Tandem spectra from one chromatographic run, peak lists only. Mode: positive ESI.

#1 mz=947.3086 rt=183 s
565.1547;999 / 727.2067;403 / 566.1544;318 / 433.1108;305 / 728.2087;160 / 434.1162;63 / 567.1490;59 / 729.2066;53 / 313.0722;34 / 185.0784;32 / 729.2768;30 / 596.1682;28 / 728.1398;27 / 947.3153;27 / 533.1742;26 / 446.1071;26 / 331.0739;26 / 622.0251;26

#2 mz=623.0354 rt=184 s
623.0312;999 / 540.0060;776 / 477.9901;353 / 558.0143;245 / 475.9948;178 / 393.9700;176 / 415.9724;126 / 455.9861;120 / 541.0083;114 / 413.9785;112 / 331.9529;91 / 457.9812;51 / 289.9427;50 / 290.9261;41 / 351.9590;41 / 478.9913;40 / 352.9433;38 / 186.9632;38

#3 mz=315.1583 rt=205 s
315.1554;999 / 293.1442;289 / 251.0782;212 / 150.0912;143 / 233.0734;140 / 174.0724;131 / 262.1268;131 / 207.0570;118 / 289.1579;118 / 196.0923;112 / 164.0755;91 / 150.0681;86 / 252.0809;82 / 132.1005;74 / 156.1398;73 / 189.0443;69 / 249.1118;64 / 173.1270;63 / 225.0922;62 / 312.1824;62

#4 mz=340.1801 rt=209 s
340.1783;999 / 165.0740;549 / 337.6724;516 / 182.0814;236 / 164.0695;230 / 183.0851;148 / 338.1708;127 / 166.0787;106 / 219.1024;81 / 265.0843;75 / 233.0680;67

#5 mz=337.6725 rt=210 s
164.0703;999 / 182.0813;318 / 136.0749;163 / 124.0750;124 / 165.0735;100 / 183.0836;50 / 315.1602;40 / 337.6754;36 / 233.0694;32 / 207.0548;25 / 312.9121;20

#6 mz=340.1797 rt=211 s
164.0715;999 / 340.1761;724 / 165.0737;574 / 182.0796;313 / 337.6720;292 / 136.0757;223 / 183.0868;223 / 315.6570;223 / 214.0975;187 / 124.0744;173 / 131.0015;152 / 267.0597;145 / 328.1116;142 / 316.1550;140 / 184.0633;138 / 287.0682;138 / 229.0424;135 / 233.1627;135

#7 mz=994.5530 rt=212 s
768.3778;999 / 769.3803;409 / 994.5441;347 / 770.3782;113 / 771.3878;41 / 671.3298;41

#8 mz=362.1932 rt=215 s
362.1886;999 / 86.0982;138 / 328.1504;136 / 337.1707;122 / 302.0033;97 / 282.0710;95 / 269.0956;91 / 261.1569;88 / 263.0806;83 / 315.1624;82 / 313.0954;77 / 248.1921;74 / 333.6614;74

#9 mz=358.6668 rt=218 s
124.0754;999 / 125.0781;153 / 357.1420;129 / 296.1223;128 / 305.1079;85 / 89.0605;84 / 122.0583;82 / 204.0663;81 / 96.0799;58 / 352.1560;54 / 337.1405;46 / 293.0796;44 / 350.1547;43 / 221.0725;37 / 111.0695;36 / 295.2111;34 / 318.1693;34 / 80.0483;34 / 86.0949;34 / 322.1491;34 / 187.1407;32 / 306.1109;32 / 79.0528;31 / 321.1555;30 / 120.0801;29 / 205.0708;28 / 84.0802;28 / 295.1266;28 / 292.0406;27 / 196.0626;27 / 305.1620;25 / 131.0807;25 / 273.0796;24 / 297.1209;24 / 81.0703;23 / 158.0544;23

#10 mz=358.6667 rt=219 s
124.0759;999 / 204.0635;624 / 206.0422;396 / 357.1431;268 / 125.0828;182 / 305.1047;139 / 327.1280;100 / 221.0673;98 / 311.0907;90 / 86.0952;87 / 235.0904;77 / 295.1002;65 / 183.0544;64 / 109.0998;61 / 251.1052;61 / 164.0762;59 / 283.1045;57 / 205.0661;55 / 269.0850;52 / 200.0581;51 / 216.1174;50 / 255.1127;50 / 356.1127;50 / 301.1159;50 / 296.1102;48 / 214.0318;47 / 187.1431;46 / 288.1239;46

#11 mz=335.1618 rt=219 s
164.0707;999 / 136.0755;731 / 124.0750;192 / 165.0731;137 / 122.0619;126 / 182.0811;117 / 137.0770;92 / 110.0702;35 / 94.0658;33 / 96.0806;32 / 108.0838;22 / 106.0400;22 / 140.0731;21

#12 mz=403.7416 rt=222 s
133.0872;999 / 279.1335;791 / 166.0892;589 / 234.0747;389 / 381.2015;375 / 177.1125;285 / 89.0605;282 / 144.0761;262 / 259.0647;226 / 299.0043;175 / 311.8365;172

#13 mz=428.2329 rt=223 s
428.2303;999 / 425.2249;54 / 426.2257;36 / 425.7232;36 / 89.0585;20 / 133.0871;17 / 177.1157;16 / 240.1119;15 / 304.1060;14 / 218.0983;14 / 221.1378;14 / 144.0745;13 / 80.0563;13 / 79.0549;12 / 124.0765;12 / 97.0299;11 / 166.0902;11 / 291.1932;11 / 321.1197;11 / 110.0703;10 / 292.8283;10 / 163.0755;10 / 353.2166;9 / 303.0980;9 / 194.0880;9 / 380.1914;8 / 381.1938;8

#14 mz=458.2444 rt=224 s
436.2134;999 / 428.2313;363 / 335.2188;333 / 436.7141;305 / 229.1550;254 / 251.0814;223 / 414.1987;223 / 425.2204;198 / 277.0946;159 / 437.2101;134 / 425.7255;133 / 180.1026;117 / 392.1867;113 / 326.1445;103 / 336.2198;86 / 449.2171;82 / 233.0696;81 / 414.6994;79 / 428.7295;79 / 348.1596;76 / 437.7217;74 / 86.0954;70 / 446.2389;68 / 89.0621;66 / 166.0716;65 / 328.1564;65 / 347.1701;65 / 449.7395;65 / 411.1999;63 / 303.1132;62 / 240.1149;61 / 426.2209;61 / 245.1816;59 / 361.1662;58 / 284.1370;58 / 293.2106;58

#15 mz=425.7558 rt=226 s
89.0600;999 / 133.0878;794 / 124.0827;428 / 313.2094;339 / 177.1185;335 / 221.1377;335 / 305.1099;335 / 409.2731;321 / 73.0663;311 / 129.1010;307 / 263.1779;297 / 326.0493;297 / 333.3723;274 / 304.1194;270 / 122.0612;265 / 157.1005;265

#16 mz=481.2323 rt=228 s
450.2441;999 / 458.2247;840 / 458.7278;474 / 438.2989;347 / 450.7472;315 / 436.2105;307 / 251.0814;198 / 277.0954;197 / 471.2453;196 / 414.7046;156 / 349.1445;145 / 459.2310;141 / 439.2975;139 / 414.2004;138 / 233.0706;135 / 447.2361;122 / 436.7094;121 / 156.0776;119 / 348.1596;116 / 392.1988;109 / 466.2916;108 / 460.2188;92 / 208.0579;77 / 370.1635;76 / 464.2102;74 / 421.1386;71 / 243.1130;69 / 187.0260;67 / 479.2751;67 / 161.0639;65 / 207.0548;65 / 252.0862;64 / 315.0465;64 / 86.0957;60 / 168.0995;58 / 358.1216;58

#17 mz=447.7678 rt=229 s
133.0867;999 / 166.0895;304 / 221.1447;247 / 89.0588;244 / 177.1136;236 / 144.0790;234 / 122.0649;191 / 188.0998;168 / 309.1917;155 / 271.1417;151 / 292.1956;144 / 308.1117;138 / 233.0711;134 / 324.1112;134 / 425.2209;134 / 343.8936;132 / 300.1345;125 / 201.1271;123 / 446.2039;123 / 214.9237;119 / 416.1070;115 / 363.0776;110 / 360.0221;108 / 428.2281;108

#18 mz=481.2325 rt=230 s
349.1391;999 / 458.2248;736 / 438.2916;544 / 156.0785;523 / 450.2363;517 / 466.2940;501 / 235.1023;328 / 391.1614;266 / 89.0585;260 / 120.0807;260 / 450.7380;247 / 86.0943;238 / 440.3167;235 / 147.0476;229 / 207.1123;229 / 350.1500;229 / 314.1141;223 / 479.2542;223 / 245.1874;220 / 271.2141;220 / 295.1410;213 / 157.1272;204 / 124.0768;201 / 330.1760;201 / 336.1380;195 / 424.5190;189 / 461.3713;189 / 361.9219;182 / 421.7080;182 / 218.1066;179

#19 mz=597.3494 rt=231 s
597.3445;999 / 478.1265;80 / 355.1227;62 / 183.1537;59 / 120.0801;53 / 429.1617;53 / 393.6699;52 / 594.3246;50 / 382.1774;49

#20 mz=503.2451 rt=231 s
472.2574;999 / 480.2390;950 / 480.7403;787 / 472.7596;299 / 458.2242;166 / 469.7535;156 / 481.2458;151 / 233.0718;121 / 473.2615;112 / 493.2724;97 / 500.2948;95 / 251.0785;93 / 277.0933;93 / 458.7254;85 / 370.1718;76 / 259.2100;64 / 347.1600;62 / 463.0422;62 / 322.1336;60 / 345.1599;60 / 360.1907;60 / 247.1260;58 / 306.1493;58 / 375.1534;58 / 481.7385;57 / 331.1710;56 / 436.2157;56 / 125.0805;55 / 391.7619;54 / 373.1086;48 / 386.7165;48 / 482.2219;48

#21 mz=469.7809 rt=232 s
344.1740;999 / 156.0770;808 / 345.1739;423 / 468.2515;294 / 343.1658;231 / 144.0757;156 / 110.0718;126 / 133.0848;118 / 89.0588;98 / 157.0775;92 / 467.2929;90 / 467.2398;89 / 221.1365;65 / 166.0911;55 / 177.1133;47 / 188.1032;46 / 433.2803;36 / 350.2120;31 / 285.1506;29 / 449.2366;28 / 164.0694;26 / 210.1149;26 / 447.7305;26 / 347.1717;25 / 432.2852;25 / 171.0991;25 / 240.1147;25 / 328.1593;24 / 309.1915;23 / 282.1805;23 / 346.1946;23 / 450.3026;22 / 165.0773;22 / 429.0661;22

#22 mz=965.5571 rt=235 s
965.5497;999 / 311.0877;48 / 333.0642;40 / 191.0930;36 / 620.7753;27 / 389.1928;26 / 545.1541;26

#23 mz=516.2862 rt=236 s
516.2827;999 / 513.2740;34 / 513.7762;28 / 133.0855;21 / 177.1124;15 / 166.0896;14 / 89.0594;13 / 144.0773;12 / 514.2789;11 / 188.1037;8 / 210.1165;7

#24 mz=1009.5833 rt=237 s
1009.5754;999 / 89.0586;21 / 989.6147;19 / 1005.6342;16 / 429.1675;15 / 176.1020;15 / 355.0466;14 / 1006.6190;13 / 1006.6645;13

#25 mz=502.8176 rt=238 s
133.0867;999 / 89.0606;706 / 144.0773;413 / 177.1132;392 / 221.1369;242 / 188.1016;156 / 166.0901;121 / 500.3007;110 / 375.1630;105 / 265.1630;104 / 283.1746;99 / 287.1414;96 / 155.0991;90 / 134.0907;88 / 501.3058;87 / 390.1818;83 / 180.1021;77 / 146.0934;76 / 309.1885;73 / 178.1174;71 / 437.2258;71 / 113.0622;62 / 325.1665;62 / 232.1283;60 / 202.0639;50 / 254.3143;50 / 457.0153;50 / 135.0846;47 / 463.2505;47 / 153.0691;46 / 295.2246;45 / 361.1703;45

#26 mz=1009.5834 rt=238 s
1009.5721;999 / 825.6206;48 / 95.0548;46

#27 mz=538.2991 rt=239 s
538.2964;999 / 535.2874;37 / 535.7905;26 / 133.0853;20 / 144.0777;17 / 166.0906;11 / 89.0593;11 / 188.1024;9 / 536.2884;8 / 177.1107;6

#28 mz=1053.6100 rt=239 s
1053.6017;999 / 133.0836;34 / 1049.6725;25 / 1050.6427;17 / 688.5424;16 / 898.1281;15

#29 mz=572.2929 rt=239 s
538.2951;999 / 546.2767;647 / 538.7984;306 / 546.7794;269 / 547.2877;160 / 539.2982;151 / 539.8008;44 / 524.2564;42 / 360.1743;39 / 258.1063;33 / 263.1374;32 / 540.3035;32 / 299.1384;30 / 569.2854;28 / 229.1534;28 / 209.1083;28 / 547.7772;28 / 133.0845;27 / 434.8635;26 / 548.7803;24 / 540.7938;24 / 548.2709;23 / 524.7874;22 / 166.0931;22 / 414.1883;22 / 569.8073;21 / 321.1229;21 / 458.1275;21 / 495.8822;21 / 480.2335;21

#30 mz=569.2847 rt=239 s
546.2788;999 / 538.2960;700 / 546.7773;429 / 538.7965;309 / 547.2829;118 / 535.2933;97 / 251.0845;75 / 539.2926;68 / 524.7736;65 / 302.2340;56 / 89.0566;52 / 229.1520;46 / 548.2923;44 / 535.7918;42 / 566.3687;42 / 524.2646;39 / 547.7868;39 / 538.2144;38 / 567.3997;38 / 120.0795;36 / 517.3199;36 / 545.2051;33 / 527.2876;33 / 469.7353;32 / 567.3513;32 / 89.0434;31 / 566.4116;30 / 144.0756;29 / 567.3057;29 / 462.9649;28 / 502.7528;27 / 436.2284;26 / 393.2335;26 / 422.1952;26

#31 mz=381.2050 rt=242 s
379.1960;999 / 381.2105;589 / 233.0742;518 / 303.0522;449 / 277.0975;345 / 271.1306;300 / 189.0415;259 / 218.0981;259 / 180.1106;244 / 321.1226;223 / 174.0700;220 / 299.6939;214 / 133.0857;208 / 365.1554;208 / 89.0621;193 / 240.1098;178 / 207.0531;172 / 147.0471;170 / 262.1281;170 / 272.9106;170 / 348.1446;170

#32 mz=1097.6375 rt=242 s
1097.6300;999 / 124.0665;45 / 695.7492;45

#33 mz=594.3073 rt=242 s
568.2881;999 / 560.3092;853 / 560.8102;666 / 568.7910;585 / 591.3163;257 / 590.8221;200 / 569.2988;183 / 561.3113;163 / 561.8174;120 / 592.3057;103 / 591.2716;102 / 572.2569;96 / 133.0862;90 / 569.7906;88 / 591.8287;88 / 591.1948;74 / 546.2730;71 / 562.3067;71 / 458.2321;63 / 253.1336;62 / 351.2306;62 / 567.2962;61 / 592.1978;56 / 497.3107;55 / 546.7969;54 / 577.2833;51 / 188.1002;50

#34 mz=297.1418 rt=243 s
109.0446;999 / 247.0778;393 / 234.0725;270 / 262.1050;259 / 227.0725;239 / 221.0647;152 / 246.0724;151 / 116.0493;119 / 250.1040;92 / 110.0465;89 / 263.1035;87 / 235.0766;81 / 240.0817;80 / 166.0626;69 / 130.0681;58 / 220.0694;46 / 233.0812;45 / 215.0842;42 / 89.0421;42 / 154.0637;42 / 84.9587;41 / 183.0903;41 / 248.0848;39 / 241.0861;39 / 142.0661;37 / 237.0679;37 / 189.0430;36 / 260.0853;36 / 244.0706;36 / 236.0798;35 / 167.0683;34 / 158.9310;33 / 220.0484;32

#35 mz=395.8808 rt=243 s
393.8709;999 / 394.2075;605 / 395.8765;471 / 240.1117;197 / 233.0686;191 / 251.0819;180 / 161.0642;173 / 321.1266;141 / 196.0852;139 / 89.0599;123 / 218.1005;106 / 262.1266;98 / 365.1541;89 / 373.1126;86 / 306.1564;83 / 277.0970;78 / 266.1378;72 / 174.0722;65 / 379.2484;64 / 271.1318;63 / 347.1369;63 / 145.0193;62 / 124.0739;61 / 166.0898;61 / 177.1123;59 / 207.0568;58

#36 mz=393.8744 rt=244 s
393.8721;999 / 89.0597;125 / 251.0785;112 / 196.0871;86 / 277.0944;81 / 218.0984;78 / 233.0714;64 / 177.1142;60 / 391.2037;58 / 240.1082;57 / 379.1868;53 / 189.0423;50 / 161.0641;50 / 207.0548;48 / 321.1173;39 / 207.1408;35 / 133.0909;35 / 255.0724;34 / 137.0654;34 / 124.0745;31 / 262.1274;30 / 272.1400;30 / 295.1023;30

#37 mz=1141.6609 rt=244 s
1141.6571;999 / 1137.7128;42

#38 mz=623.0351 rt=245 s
623.0319;999 / 540.0055;667 / 477.9899;253 / 558.0175;210 / 475.9959;147 / 393.9692;125 / 455.9881;115 / 413.9753;111 / 541.0044;93 / 415.9715;90 / 373.1763;89 / 457.9857;58 / 478.9844;49 / 331.9559;46

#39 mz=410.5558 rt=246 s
408.8821;999 / 89.0611;271 / 240.1086;156 / 277.0961;140 / 393.8690;101 / 284.1389;95 / 133.0836;89 / 233.0722;86 / 166.0889;65 / 402.2018;59 / 408.4935;58 / 249.1356;57 / 328.1706;54 / 329.6634;54 / 365.1497;53 / 350.9091;52 / 241.1935;51 / 321.1299;51

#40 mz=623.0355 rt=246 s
373.1755;999 / 623.0333;828 / 540.0054;773 / 374.1806;380 / 465.2248;297 / 464.2198;255 / 558.0178;238 / 477.9899;221 / 466.2322;142 / 475.9935;137 / 393.9706;127 / 496.2461;122 / 541.0123;97 / 497.2485;92 / 455.9866;90 / 589.3040;79 / 413.9764;75 / 331.9579;74 / 415.9741;64 / 375.1836;63 / 467.2350;62 / 351.9615;59 / 357.1472;48 / 348.2080;47 / 353.9576;45 / 358.1538;44 / 421.2413;43 / 372.1671;37 / 89.0592;33 / 289.9402;32

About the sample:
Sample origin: Homo sapiens
MS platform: maXis
Preparation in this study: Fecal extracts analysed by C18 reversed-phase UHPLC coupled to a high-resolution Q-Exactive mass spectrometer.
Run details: clinical group: Crohn's disease; material: feces
Title: IBD Severity Part 2 Human Samples
Tags: Human, IBD, Fecal, Serum
